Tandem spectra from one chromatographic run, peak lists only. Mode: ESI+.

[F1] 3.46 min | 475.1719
{"mz": [173.0886, 180.1233, 185.0966, 195.1065, 202.0190, 221.0351, 223.1498, 224.0965, 225.1034, 226.1056, 238.1233, 239.1184, 255.1499, 265.1513, 278.0948, 294.1418, 299.1364, 301.1156, 304.0246, 315.1184, 315.1653, 331.1289, 352.0944, 374.2350, 406.4867, 421.1131, 431.0391, 475.1689],
 "intensity": [7, 7, 11, 7, 8, 8, 8, 8, 15, 10, 9, 11, 8, 12, 7, 9, 100, 12, 7, 7, 8, 7, 9, 7, 7, 8, 7, 20]}

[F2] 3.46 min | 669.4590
{"mz": [78.0196, 132.0959, 144.1028, 171.1158, 197.1342, 199.1849, 206.9646, 227.1762, 253.0546, 257.1514, 267.1098, 269.9373, 274.9427, 296.9574, 330.2000, 331.2008, 411.9619, 460.0821, 497.2899, 514.1595, 549.2805, 562.2640, 565.0890, 622.0320, 623.0348, 641.0143, 649.2188, 666.3386],
 "intensity": [10, 9, 10, 8, 10, 13, 9, 22, 9, 12, 17, 9, 11, 10, 36, 28, 9, 10, 16, 10, 10, 9, 9, 100, 22, 14, 12, 10]}

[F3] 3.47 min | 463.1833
{"mz": [97.0115, 109.1014, 133.0870, 166.0791, 189.0759, 193.0860, 199.0363, 203.0670, 211.1188, 240.1332, 275.1953, 285.1630, 289.1671, 302.1986, 314.1290, 324.9788, 339.1379, 344.1813, 351.1081, 356.1969, 410.2097, 420.0324, 423.9962, 440.9913, 443.2183, 446.1130, 461.2006, 463.1857],
 "intensity": [3, 2, 2, 4, 3, 2, 2, 2, 2, 2, 2, 2, 2, 2, 2, 7, 2, 3, 2, 2, 2, 2, 2, 2, 2, 2, 3, 100]}

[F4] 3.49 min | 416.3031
{"mz": [85.0291, 102.0957, 112.0845, 120.0828, 121.1011, 123.0460, 123.1144, 136.0730, 149.1340, 158.0836, 165.0237, 180.1003, 181.1254, 237.1896, 238.0528, 257.1629, 281.2228, 291.0585, 293.1480, 299.1447, 314.0837, 335.6764, 351.1949, 361.2390, 365.1459, 369.1368, 396.1866, 416.3024],
 "intensity": [9, 10, 12, 9, 17, 8, 10, 9, 9, 9, 9, 8, 10, 19, 19, 11, 9, 10, 10, 12, 9, 11, 15, 9, 8, 9, 10, 100]}

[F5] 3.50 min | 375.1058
{"mz": [103.1192, 120.0118, 134.0863, 145.0965, 149.0089, 149.0609, 169.0121, 224.9733, 229.1140, 233.0441, 233.0771, 250.1407, 253.1389, 275.0990, 285.1785, 287.9840, 314.0802, 317.0626, 327.0543, 345.0629, 346.0723, 348.9464, 355.1956, 360.0856, 360.9987, 361.0885, 365.1341, 375.1084],
 "intensity": [5, 5, 6, 6, 5, 4, 15, 5, 6, 5, 5, 5, 5, 5, 5, 7, 9, 10, 7, 47, 10, 5, 5, 11, 10, 7, 5, 100]}

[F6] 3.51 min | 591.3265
{"mz": [142.9362, 169.0774, 169.9465, 228.0610, 235.0937, 243.1098, 245.0686, 265.1255, 283.1581, 302.0680, 317.1124, 319.2271, 320.1898, 321.1717, 331.9473, 342.1839, 343.1687, 344.1774, 360.0860, 368.0450, 419.1168, 454.2106, 510.3531, 513.1614, 548.8079, 565.1673, 588.3087, 589.2962],
 "intensity": [8, 8, 10, 8, 10, 10, 8, 9, 18, 9, 12, 9, 9, 8, 13, 13, 100, 19, 9, 8, 10, 8, 9, 11, 9, 14, 15, 25]}

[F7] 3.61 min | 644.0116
{"mz": [158.0120, 159.1126, 197.1021, 225.1209, 279.0917, 279.9721, 302.2375, 344.1788, 361.1472, 377.0142, 378.9582, 395.0982, 397.3034, 417.3295, 441.0221, 476.3147, 502.0509, 526.6798, 542.0191, 546.8550, 602.0157, 603.0336, 622.0280, 632.3561, 641.0042, 641.5087, 642.2515, 644.0113],
 "intensity": [3, 3, 4, 3, 3, 3, 5, 3, 5, 4, 3, 3, 3, 3, 3, 4, 4, 4, 3, 4, 9, 4, 6, 4, 11, 9, 3, 100]}

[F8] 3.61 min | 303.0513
{"mz": [119.0813, 124.0782, 137.0243, 138.0926, 155.0496, 171.0413, 176.0347, 180.0989, 182.1101, 194.0446, 201.1111, 202.9628, 205.0062, 217.0222, 219.0191, 219.0869, 227.1155, 229.0471, 238.9541, 240.0950, 260.0105, 263.9026, 274.0326, 279.0741, 283.1072, 299.0484, 301.1234, 303.0479],
 "intensity": [8, 8, 6, 8, 6, 9, 10, 23, 9, 6, 7, 8, 9, 8, 6, 9, 7, 15, 10, 7, 7, 7, 6, 6, 14, 6, 6, 100]}

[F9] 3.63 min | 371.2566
{"mz": [76.0213, 142.9705, 154.9379, 168.9917, 185.1637, 201.1057, 214.1593, 224.1473, 229.9261, 231.9119, 238.1591, 243.9356, 246.9238, 273.1526, 289.1546, 307.9362, 328.9965, 345.0600, 348.0093, 348.7284, 349.0058, 350.0064, 353.2462, 355.9615, 358.0096, 360.0020, 367.3830, 371.2613],
 "intensity": [13, 14, 13, 14, 17, 12, 15, 12, 22, 12, 12, 17, 26, 12, 17, 20, 17, 18, 23, 18, 36, 16, 100, 17, 16, 29, 14, 96]}

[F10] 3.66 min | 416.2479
{"mz": [85.0285, 119.0829, 127.0608, 131.0545, 133.1168, 145.0998, 157.1079, 177.1318, 189.0377, 229.1283, 232.0912, 258.0435, 273.2340, 290.0996, 291.0973, 292.1120, 327.0121, 338.6909, 355.0832, 388.1868, 394.1367, 396.6753, 398.9702, 410.8461, 411.6747, 414.1781, 414.2658, 416.2425],
 "intensity": [11, 16, 8, 8, 10, 8, 9, 11, 9, 12, 10, 10, 12, 16, 19, 10, 9, 9, 12, 12, 10, 14, 10, 12, 10, 12, 13, 100]}

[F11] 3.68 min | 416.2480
{"mz": [86.0954, 120.0879, 123.0678, 124.0775, 127.1385, 133.1049, 144.1051, 153.0352, 171.0342, 187.0826, 191.1210, 195.0888, 211.1522, 214.9594, 228.0341, 262.0508, 291.0816, 291.1051, 292.1161, 301.0126, 303.1624, 313.0875, 322.1201, 356.2209, 385.0082, 405.0938, 414.1673, 416.2481],
 "intensity": [8, 8, 10, 8, 9, 9, 9, 8, 8, 9, 11, 8, 10, 10, 9, 10, 9, 9, 9, 8, 8, 8, 9, 9, 9, 9, 12, 100]}

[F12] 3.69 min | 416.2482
{"mz": [85.0246, 93.0697, 121.1029, 123.1147, 137.0693, 140.9942, 143.0858, 161.0943, 188.9738, 199.0942, 199.1228, 216.0507, 226.9452, 239.0890, 249.0540, 291.1068, 292.1097, 299.1334, 324.1440, 339.1791, 341.1126, 344.6821, 379.1787, 395.4846, 399.3213, 400.2250, 414.3061, 416.2462],
 "intensity": [9, 8, 8, 6, 6, 6, 6, 6, 6, 6, 6, 7, 6, 6, 7, 6, 9, 6, 7, 11, 6, 8, 7, 8, 7, 6, 6, 100]}

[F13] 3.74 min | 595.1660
{"mz": [211.1231, 343.1653, 344.1679, 345.1730, 419.1348, 420.1346, 466.2323, 467.2368, 591.3163, 592.3202, 593.3223],
 "intensity": [4, 64, 61, 15, 14, 5, 5, 6, 9, 100, 29]}

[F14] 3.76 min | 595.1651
{"mz": [136.0781, 164.0692, 165.0706, 170.0995, 179.0792, 180.1037, 209.1034, 211.1223, 225.1417, 240.1636, 299.1670, 343.1660, 344.1688, 345.1728, 346.1730, 419.1283, 467.2381, 468.2511, 502.2233, 591.3118, 592.1679, 592.2258, 592.3220, 593.2495, 593.3243, 595.1710],
 "intensity": [4, 8, 3, 3, 3, 4, 4, 10, 4, 4, 5, 100, 87, 17, 7, 5, 10, 4, 3, 5, 3, 4, 88, 3, 22, 4]}

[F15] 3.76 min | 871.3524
{"mz": [181.0977, 199.0387, 291.1180, 303.1361, 317.9958, 321.9061, 390.1710, 412.2019, 427.4954, 457.1798, 465.2885, 489.1266, 549.6543, 568.2349, 590.1508, 595.1923, 643.9232, 645.7920, 662.5049, 680.2413, 684.8257, 695.3014, 737.1812, 765.3729, 776.3163, 792.2612, 831.2449, 871.3499],
 "intensity": [8, 6, 8, 6, 6, 6, 7, 8, 7, 6, 6, 6, 8, 6, 6, 6, 6, 6, 8, 6, 6, 6, 6, 6, 7, 6, 6, 100]}

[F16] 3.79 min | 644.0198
{"mz": [109.1073, 158.0844, 199.1518, 201.0564, 225.1199, 271.2148, 298.1149, 307.9336, 332.9498, 355.1147, 367.1099, 374.9395, 405.1256, 428.1716, 456.1537, 463.8275, 479.0817, 486.2559, 518.0184, 530.0149, 538.6523, 565.8575, 582.0042, 588.5570, 602.0249, 621.8956, 641.0146, 641.3746],
 "intensity": [26, 28, 21, 31, 25, 22, 26, 20, 20, 30, 21, 20, 22, 20, 20, 20, 26, 20, 27, 21, 20, 23, 27, 24, 38, 27, 100, 43]}

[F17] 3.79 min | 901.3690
{"mz": [157.0500, 168.0428, 245.0852, 280.8802, 283.1305, 343.1681, 456.6927, 590.1138, 596.2002, 609.2139, 622.0108, 624.0800, 632.3125, 655.2594, 664.1984, 664.2299, 719.1829, 750.5515, 762.0565, 824.6288, 835.4469, 869.1703, 870.7539, 880.4525, 897.4463, 899.3427, 899.4505, 901.3654],
 "intensity": [3, 3, 5, 3, 3, 4, 3, 3, 6, 5, 4, 4, 3, 3, 3, 3, 4, 4, 4, 3, 3, 3, 3, 3, 3, 5, 3, 100]}

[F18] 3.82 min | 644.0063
{"mz": [147.0422, 161.0893, 163.0116, 177.0538, 181.1113, 186.9661, 253.1454, 274.0011, 325.2313, 325.3303, 338.1988, 354.1852, 393.9700, 397.2969, 421.7205, 462.2030, 469.3614, 518.0038, 527.6120, 531.5939, 541.9839, 543.0142, 543.3640, 585.1959, 602.0302, 633.2593, 640.9485, 641.0004],
 "intensity": [25, 25, 34, 41, 25, 33, 25, 36, 56, 35, 25, 25, 30, 28, 26, 26, 26, 32, 29, 26, 25, 25, 27, 28, 75, 32, 26, 100]}

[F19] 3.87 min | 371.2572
{"mz": [122.0761, 128.0165, 145.0978, 153.8208, 159.1177, 183.0432, 212.0653, 212.9164, 225.1642, 229.9217, 245.1563, 249.1718, 265.2108, 291.9413, 297.0049, 297.9901, 317.2491, 320.0107, 327.7531, 337.1883, 348.9926, 349.9995, 353.2522, 354.2508, 358.0034, 369.2411, 369.3430, 371.2603],
 "intensity": [19, 18, 18, 22, 20, 21, 18, 29, 16, 20, 19, 17, 18, 30, 31, 20, 20, 23, 24, 18, 56, 19, 33, 19, 28, 22, 19, 100]}

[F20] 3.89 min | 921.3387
{"mz": [197.1254, 210.1174, 232.9187, 235.1417, 245.9393, 247.9194, 253.1329, 254.9180, 264.1247, 297.1134, 299.1447, 367.1123, 368.1475, 399.1013, 523.2305, 562.7959, 565.9605, 583.2537, 584.2547, 585.2617, 638.2291, 677.9731, 760.2817, 778.2623, 789.9811, 863.0771, 885.3026, 921.3434],
 "intensity": [13, 13, 12, 12, 13, 12, 17, 14, 14, 15, 16, 15, 12, 12, 11, 13, 12, 100, 16, 12, 13, 13, 12, 12, 12, 12, 12, 84]}

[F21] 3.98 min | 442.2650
{"mz": [115.0400, 140.0682, 145.0256, 161.1363, 165.0723, 166.0870, 167.0269, 177.0543, 191.0308, 199.1567, 205.1224, 227.9660, 233.1308, 318.0519, 321.0823, 325.1661, 331.1901, 333.1673, 335.1237, 351.0854, 363.1524, 385.4755, 399.4782, 400.7827, 401.4928, 440.3101, 440.6628, 442.2667],
 "intensity": [10, 9, 9, 11, 9, 14, 11, 20, 10, 12, 14, 8, 9, 10, 8, 9, 9, 11, 11, 17, 9, 10, 9, 9, 11, 12, 10, 100]}

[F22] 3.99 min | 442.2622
{"mz": [85.0267, 86.0951, 87.0345, 99.9866, 117.0732, 121.0645, 130.0641, 136.0062, 145.0995, 155.0829, 174.0372, 177.0560, 203.1039, 209.0999, 211.1498, 285.1927, 295.0905, 309.8044, 315.1522, 328.1855, 345.1657, 373.1827, 376.7190, 401.9810, 405.4564, 440.2477, 440.2943, 442.2655],
 "intensity": [9, 9, 9, 7, 9, 8, 8, 8, 18, 7, 7, 9, 8, 10, 13, 9, 9, 11, 8, 9, 10, 9, 12, 9, 9, 18, 10, 100]}

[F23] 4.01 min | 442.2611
{"mz": [79.0533, 85.0263, 91.0521, 93.0678, 107.0869, 115.0564, 121.0597, 127.0570, 133.1029, 136.9181, 137.0658, 143.0472, 147.1137, 158.9977, 177.0546, 201.0548, 206.1114, 221.1426, 223.1621, 244.8992, 267.1767, 309.0748, 336.0467, 351.0852, 381.1972, 427.2959, 440.3109, 442.2589],
 "intensity": [5, 19, 9, 6, 7, 6, 6, 8, 10, 6, 7, 6, 6, 6, 19, 6, 5, 5, 8, 7, 7, 6, 8, 7, 7, 5, 5, 100]}

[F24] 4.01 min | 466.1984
{"mz": [143.1072, 173.1311, 177.1299, 199.1508, 213.1633, 224.0839, 225.0992, 239.1209, 253.1933, 255.2059, 271.2031, 272.1153, 285.1325, 285.1641, 294.2313, 297.1226, 299.1348, 344.1472, 344.1801, 394.1773, 406.1801, 407.1530, 415.3140, 415.3497, 433.3320, 451.1142, 452.1945, 466.1950],
 "intensity": [11, 8, 9, 10, 8, 10, 13, 8, 13, 9, 10, 9, 9, 11, 9, 11, 11, 11, 11, 13, 10, 8, 11, 15, 9, 9, 10, 100]}

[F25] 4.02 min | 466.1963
{"mz": [101.0538, 133.1018, 166.0705, 187.1505, 201.1822, 213.1344, 225.1001, 227.1245, 253.1942, 285.1218, 286.1172, 289.2100, 293.2224, 307.0746, 319.1239, 330.1481, 374.0826, 378.1823, 389.1582, 391.1533, 397.3067, 406.1851, 407.1774, 415.3214, 463.2977, 464.2081, 464.2885, 466.1996],
 "intensity": [4, 6, 5, 13, 6, 5, 8, 5, 5, 7, 5, 5, 11, 5, 6, 5, 5, 5, 5, 8, 7, 8, 5, 6, 5, 8, 6, 100]}

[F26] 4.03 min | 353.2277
{"mz": [90.9774, 114.0650, 115.0656, 133.1039, 147.1173, 157.0989, 164.0678, 166.0866, 172.1238, 192.1068, 225.1363, 228.1809, 239.0576, 247.1280, 248.9771, 251.0840, 264.3237, 285.8936, 285.9485, 297.2268, 301.1842, 309.9546, 337.2486, 342.1637, 342.7209, 343.1652, 347.3113, 351.2499],
 "intensity": [26, 100, 29, 28, 58, 46, 39, 54, 24, 24, 30, 23, 28, 32, 22, 24, 31, 28, 22, 23, 24, 23, 23, 25, 26, 67, 36, 25]}

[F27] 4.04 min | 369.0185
{"mz": [107.0835, 114.0584, 143.9965, 166.0690, 167.0216, 169.0429, 182.9730, 209.0889, 209.1689, 212.9172, 237.1095, 242.9673, 252.9280, 254.0933, 261.9241, 271.9355, 287.9529, 292.9559, 297.9877, 298.9852, 329.0070, 338.0043, 338.9456, 349.0088, 349.1230, 350.0125, 353.9438, 367.2031],
 "intensity": [80, 54, 48, 48, 61, 51, 57, 62, 44, 51, 44, 41, 48, 57, 54, 46, 56, 64, 56, 51, 52, 56, 52, 97, 51, 100, 48, 57]}

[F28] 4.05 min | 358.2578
{"mz": [81.0703, 81.1062, 85.0292, 95.0844, 111.0453, 124.0783, 135.1189, 137.1313, 149.0581, 155.1451, 171.0864, 215.0289, 251.0427, 265.2204, 295.1317, 299.1853, 300.1772, 307.6674, 312.1689, 316.6824, 323.1478, 329.0433, 330.1305, 339.1286, 349.0006, 356.2440, 356.2770, 358.2608],
 "intensity": [9, 4, 4, 11, 4, 5, 6, 7, 5, 8, 3, 4, 4, 4, 3, 7, 4, 5, 4, 3, 4, 4, 4, 4, 4, 10, 9, 100]}

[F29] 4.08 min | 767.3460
{"mz": [122.0565, 180.0997, 285.1646, 301.1527, 303.1718, 343.1657, 344.1768, 346.1941, 354.1113, 356.1333, 385.1652, 462.2108, 477.1907, 478.1894, 479.1992, 519.1960, 520.2023, 587.2848, 622.0311, 640.2368, 642.2651, 643.2764, 644.2938, 645.2930, 764.3302, 765.2486, 765.3338, 767.3560],
 "intensity": [20, 63, 10, 63, 41, 26, 10, 12, 11, 100, 9, 10, 47, 16, 59, 77, 22, 10, 15, 11, 12, 12, 31, 11, 13, 10, 21, 30]}

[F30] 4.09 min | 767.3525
{"mz": [180.1030, 181.1080, 301.1579, 303.1727, 338.1203, 343.1678, 354.1149, 356.1324, 459.1718, 461.1951, 462.2051, 468.2495, 477.1865, 478.1849, 479.1965, 480.2040, 519.1967, 520.2051, 521.2124, 622.0190, 642.2679, 643.2720, 644.2809, 645.2785, 763.3307, 764.3221, 765.3428, 767.3463],
 "intensity": [100, 17, 46, 33, 13, 15, 23, 82, 17, 11, 10, 12, 72, 12, 79, 18, 91, 57, 14, 12, 40, 14, 47, 19, 14, 13, 25, 75]}

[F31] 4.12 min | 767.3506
{"mz": [180.1022, 290.0358, 299.1391, 300.1447, 301.1518, 302.1621, 303.1711, 304.1698, 339.1303, 343.1611, 344.1719, 356.0935, 356.1347, 357.1331, 385.1760, 463.2019, 468.2155, 477.1822, 478.1877, 479.1949, 480.2066, 519.1987, 520.2009, 642.2621, 644.2823, 645.2731, 765.3326, 767.3492],
 "intensity": [100, 11, 33, 11, 29, 19, 71, 18, 14, 12, 16, 11, 57, 14, 14, 11, 11, 37, 11, 38, 12, 85, 35, 34, 26, 15, 23, 43]}

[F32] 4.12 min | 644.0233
{"mz": [99.9829, 147.1189, 166.0857, 263.1635, 272.0887, 277.0026, 347.1017, 367.0968, 372.1655, 377.1397, 378.2077, 417.0821, 425.1467, 447.0546, 480.5709, 493.5662, 520.2408, 532.1933, 544.3691, 552.9642, 600.9634, 602.0246, 628.3082, 633.3794, 640.9658, 641.0159, 641.5088, 642.3848],
 "intensity": [66, 47, 48, 60, 79, 60, 100, 45, 48, 66, 47, 48, 45, 50, 48, 48, 52, 55, 64, 50, 59, 90, 67, 45, 52, 71, 50, 50]}

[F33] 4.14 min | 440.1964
{"mz": [81.0670, 113.1031, 117.0338, 122.1038, 143.0578, 145.0251, 150.1080, 177.0545, 178.0577, 189.1271, 190.0731, 197.1282, 206.0921, 213.1682, 222.1577, 265.0547, 269.1353, 308.0663, 309.0714, 322.2508, 325.0854, 336.0536, 351.0936, 373.1316, 377.1985, 383.3029, 398.1841, 440.1968],
 "intensity": [7, 6, 13, 7, 7, 29, 6, 100, 22, 6, 7, 5, 5, 8, 5, 6, 5, 23, 11, 5, 7, 6, 14, 5, 5, 7, 5, 5]}

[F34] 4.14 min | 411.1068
{"mz": [131.0887, 162.9741, 163.0407, 179.1001, 194.9798, 197.1353, 213.1221, 219.0482, 221.1481, 234.0940, 285.0874, 286.1204, 315.1640, 316.2172, 323.1357, 331.2295, 336.1667, 337.2634, 343.1464, 355.2669, 375.0729, 381.0076, 381.0555, 382.0137, 391.0121, 396.0792, 401.4808, 411.1049],
 "intensity": [7, 6, 10, 8, 7, 18, 6, 8, 6, 6, 7, 6, 7, 6, 6, 7, 7, 9, 7, 6, 6, 7, 23, 7, 6, 14, 9, 100]}

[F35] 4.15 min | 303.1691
{"mz": [138.1003, 162.0922, 166.0632, 166.0858, 167.0828, 170.0959, 172.1085, 181.0537, 187.1257, 195.1251, 199.0867, 201.1454, 202.1603, 204.8894, 213.1075, 215.1190, 215.1651, 227.0765, 228.1227, 229.1359, 236.1568, 243.1497, 244.1386, 258.1101, 262.1198, 273.1243, 274.1353, 303.1721],
 "intensity": [5, 4, 4, 20, 6, 3, 5, 6, 3, 5, 5, 6, 3, 4, 5, 5, 5, 4, 8, 7, 4, 56, 4, 3, 4, 4, 6, 100]}

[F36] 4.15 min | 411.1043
{"mz": [85.0261, 85.0644, 96.0904, 125.0294, 131.0031, 159.1050, 164.0472, 166.0935, 185.1012, 187.0651, 217.0742, 236.0934, 287.1945, 302.1276, 310.9337, 321.2416, 331.9953, 344.0868, 345.1871, 349.0361, 359.0449, 359.0976, 381.0530, 394.2507, 402.0361, 409.0411, 409.3296, 411.1093],
 "intensity": [7, 9, 6, 9, 8, 7, 6, 9, 7, 9, 7, 6, 14, 7, 6, 6, 8, 6, 9, 6, 7, 7, 13, 8, 10, 8, 6, 100]}

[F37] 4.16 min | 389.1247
{"mz": [139.9972, 168.0070, 187.0746, 198.9577, 211.0262, 213.0197, 225.1112, 285.1289, 291.9989, 292.0221, 296.1132, 298.6922, 316.0631, 327.0875, 331.0809, 335.9650, 337.2505, 344.0528, 349.2358, 355.2494, 359.0782, 360.0787, 361.0751, 373.2870, 374.0990, 384.1409, 387.2299, 389.1228],
 "intensity": [2, 1, 1, 2, 8, 2, 2, 2, 1, 1, 1, 2, 3, 2, 2, 1, 2, 3, 1, 2, 41, 12, 3, 2, 9, 1, 1, 100]}

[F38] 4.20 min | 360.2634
{"mz": [105.0347, 133.1006, 138.1362, 143.0822, 144.0953, 145.0993, 159.1134, 163.0737, 169.1022, 171.1151, 173.1197, 183.1161, 185.1227, 213.1649, 223.2227, 254.1907, 280.0200, 282.0795, 283.0745, 288.9832, 305.2296, 307.9925, 323.2373, 341.2492, 342.2483, 343.2342, 358.2615, 360.2626],
 "intensity": [10, 7, 16, 7, 7, 12, 8, 8, 6, 14, 9, 11, 6, 14, 8, 7, 6, 7, 8, 6, 13, 6, 10, 100, 19, 8, 29, 12]}

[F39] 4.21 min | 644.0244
{"mz": [105.0650, 165.0925, 177.0543, 206.0827, 234.1364, 256.9708, 281.1387, 301.8309, 336.9482, 363.2561, 373.9642, 396.2906, 448.2438, 471.0772, 486.8762, 490.4460, 510.2473, 517.2259, 562.0079, 563.0255, 571.2689, 590.4793, 602.2639, 602.6266, 640.2715, 641.0059, 641.0398, 641.4185],
 "intensity": [56, 57, 94, 56, 54, 63, 61, 69, 59, 50, 57, 52, 52, 50, 57, 54, 63, 61, 65, 87, 65, 54, 59, 56, 59, 93, 100, 61]}

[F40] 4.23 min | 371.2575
{"mz": [85.0552, 112.9850, 116.0057, 120.0867, 123.0665, 137.0994, 156.1003, 159.1177, 201.1426, 211.0855, 213.9784, 227.1474, 229.9250, 247.9272, 255.1630, 261.1826, 279.1657, 289.9453, 297.9957, 301.1677, 337.3759, 349.0051, 353.2339, 353.9571, 354.2493, 355.2636, 355.9524, 371.2594],
 "intensity": [19, 19, 25, 20, 35, 19, 19, 32, 21, 24, 18, 19, 27, 19, 23, 18, 21, 19, 32, 19, 17, 73, 32, 19, 33, 41, 36, 100]}

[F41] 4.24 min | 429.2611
{"mz": [86.0978, 117.0691, 119.0825, 121.0971, 145.0921, 148.0451, 158.0786, 161.1396, 166.0829, 182.9713, 209.9924, 213.1775, 239.1740, 267.0943, 294.2166, 311.2234, 326.1713, 338.2201, 379.1901, 387.9522, 389.1889, 404.0356, 408.0696, 414.3038, 422.9498, 427.2495, 427.3128, 429.2615],
 "intensity": [4, 3, 4, 2, 3, 3, 2, 3, 2, 3, 3, 3, 3, 3, 2, 3, 3, 3, 3, 2, 4, 2, 3, 7, 2, 5, 3, 100]}

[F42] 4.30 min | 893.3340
{"mz": [93.8922, 142.9393, 179.0183, 206.0872, 299.1394, 300.1413, 335.1451, 362.2354, 432.1865, 475.1671, 476.1754, 486.2143, 488.2791, 490.2541, 508.7720, 523.2516, 548.6974, 581.4974, 585.2667, 599.6232, 607.2124, 626.2969, 649.1700, 691.7210, 717.3259, 757.6108, 761.3026, 762.3182],
 "intensity": [8, 6, 7, 7, 100, 12, 5, 5, 5, 32, 24, 6, 8, 5, 5, 6, 5, 7, 6, 7, 7, 5, 5, 6, 6, 6, 12, 7]}

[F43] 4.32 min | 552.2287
{"mz": [123.0774, 154.9271, 163.1479, 172.9420, 175.1461, 267.0924, 379.1992, 393.2134, 395.2249, 396.2310, 413.2385, 414.2424, 430.2234, 431.2520, 432.2404, 449.2608, 464.2506, 493.1931, 494.1799, 511.2018, 512.1960, 513.2151, 527.2093, 529.2157, 530.2178, 531.2205, 533.2307, 547.2129],
 "intensity": [4, 4, 5, 4, 5, 4, 4, 4, 19, 6, 43, 11, 4, 17, 6, 7, 4, 19, 5, 22, 4, 7, 4, 100, 31, 7, 4, 5]}

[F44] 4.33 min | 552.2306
{"mz": [157.0159, 177.1073, 263.0919, 267.0900, 281.1053, 395.2287, 396.2303, 397.2152, 413.2361, 414.2423, 415.2409, 429.8877, 431.2453, 432.2460, 449.2510, 493.1942, 494.1970, 511.2038, 512.2063, 529.1314, 529.2139, 530.2181, 531.2198, 547.2217, 552.2305],
 "intensity": [3, 3, 6, 4, 3, 26, 9, 3, 66, 7, 4, 3, 33, 4, 3, 29, 8, 34, 6, 3, 100, 34, 5, 8, 3]}

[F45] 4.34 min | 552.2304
{"mz": [193.0370, 201.1613, 331.1594, 395.2260, 396.2296, 413.2361, 414.2390, 415.2522, 431.2462, 432.2537, 449.2489, 493.1921, 494.1919, 495.2048, 511.2013, 512.2124, 513.2045, 529.1478, 529.2135, 530.2169, 531.2147, 552.2341],
 "intensity": [3, 7, 4, 34, 4, 52, 16, 3, 27, 4, 4, 28, 10, 3, 29, 11, 4, 3, 100, 32, 10, 7]}

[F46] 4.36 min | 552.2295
{"mz": [163.1476, 201.1628, 395.2280, 396.2268, 413.2356, 414.2372, 415.2386, 431.2439, 432.2523, 449.2560, 493.1957, 494.1955, 511.2026, 512.2028, 529.2135, 530.2164, 531.2179, 547.2241, 552.2217],
 "intensity": [4, 5, 19, 7, 44, 14, 3, 22, 5, 6, 24, 7, 27, 10, 100, 21, 11, 4, 5]}

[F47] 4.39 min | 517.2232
{"mz": [85.0632, 91.0565, 142.9172, 142.9383, 144.9328, 153.1287, 156.0408, 160.9507, 162.1208, 186.1079, 196.0924, 222.1362, 237.1080, 255.1152, 266.1611, 268.1214, 285.1513, 310.1424, 357.3051, 379.2283, 435.0076, 476.3155, 508.7655, 514.2847, 514.3909, 514.5140, 515.3901, 517.2215],
 "intensity": [4, 4, 4, 100, 5, 3, 4, 13, 6, 3, 5, 4, 4, 7, 3, 3, 3, 4, 5, 3, 4, 4, 4, 4, 5, 3, 5, 54]}

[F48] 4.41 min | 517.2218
{"mz": [119.0482, 142.9390, 144.9349, 160.9508, 166.1705, 171.1222, 199.0684, 220.1756, 235.1554, 239.1058, 246.9014, 316.1521, 325.1583, 327.0853, 333.1487, 335.2296, 357.2790, 401.3675, 417.3202, 436.8415, 499.2070, 514.3947, 515.2348, 515.3198, 515.3860, 517.2222],
 "intensity": [3, 100, 7, 7, 3, 3, 4, 3, 5, 5, 3, 5, 3, 4, 3, 4, 6, 5, 3, 3, 5, 9, 3, 4, 6, 67]}

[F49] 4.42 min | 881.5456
{"mz": [147.1163, 159.1166, 177.0585, 195.1387, 213.1626, 227.1831, 239.1902, 254.2073, 337.2570, 344.1653, 355.2025, 355.2616, 356.2668, 357.2799, 373.2719, 373.3720, 374.2781, 375.2661, 376.2910, 391.2791, 409.2917, 410.3002, 439.1927, 547.6414, 632.2466, 632.7128, 783.5734, 801.5634],
 "intensity": [4, 12, 9, 11, 4, 4, 5, 5, 23, 4, 5, 86, 30, 7, 100, 5, 41, 5, 6, 12, 62, 17, 5, 4, 6, 4, 6, 6]}

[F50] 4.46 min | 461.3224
{"mz": [86.0972, 122.0612, 123.1029, 142.0758, 147.0474, 147.1172, 159.0107, 159.1150, 161.1285, 165.1017, 250.2274, 258.1262, 261.1272, 285.1616, 299.1461, 309.1224, 327.0055, 367.1213, 377.0442, 381.9852, 397.6910, 407.9493, 413.4702, 414.1548, 416.1037, 440.3096, 447.3183, 461.3237],
 "intensity": [6, 8, 9, 8, 6, 9, 7, 8, 6, 7, 6, 7, 9, 6, 6, 8, 8, 6, 9, 9, 7, 7, 8, 6, 8, 10, 6, 100]}

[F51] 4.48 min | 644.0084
{"mz": [86.0928, 142.9367, 175.1096, 204.0829, 232.1255, 246.8779, 266.1050, 271.1442, 287.1075, 297.0804, 333.1456, 387.1484, 475.1991, 486.9865, 494.2269, 513.2257, 515.3129, 517.2131, 561.1299, 581.2385, 590.1171, 603.2457, 612.2634, 633.2065, 641.0068, 641.5028, 642.0078, 644.0134],
 "intensity": [4, 10, 4, 5, 4, 5, 4, 5, 5, 4, 8, 4, 4, 4, 4, 5, 5, 11, 5, 5, 4, 5, 5, 5, 13, 8, 7, 100]}

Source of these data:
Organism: Homo sapiens
Acquired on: impact
Preparation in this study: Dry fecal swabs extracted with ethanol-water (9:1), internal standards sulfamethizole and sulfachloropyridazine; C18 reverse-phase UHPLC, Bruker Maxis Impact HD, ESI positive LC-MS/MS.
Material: feces
Method: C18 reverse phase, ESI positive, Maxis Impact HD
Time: day 18
Clinical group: healthy
Extract: ethanol-water (9:1)
Study: Malawi Legume Study
Keywords: Stool, metabolomics
MassIVE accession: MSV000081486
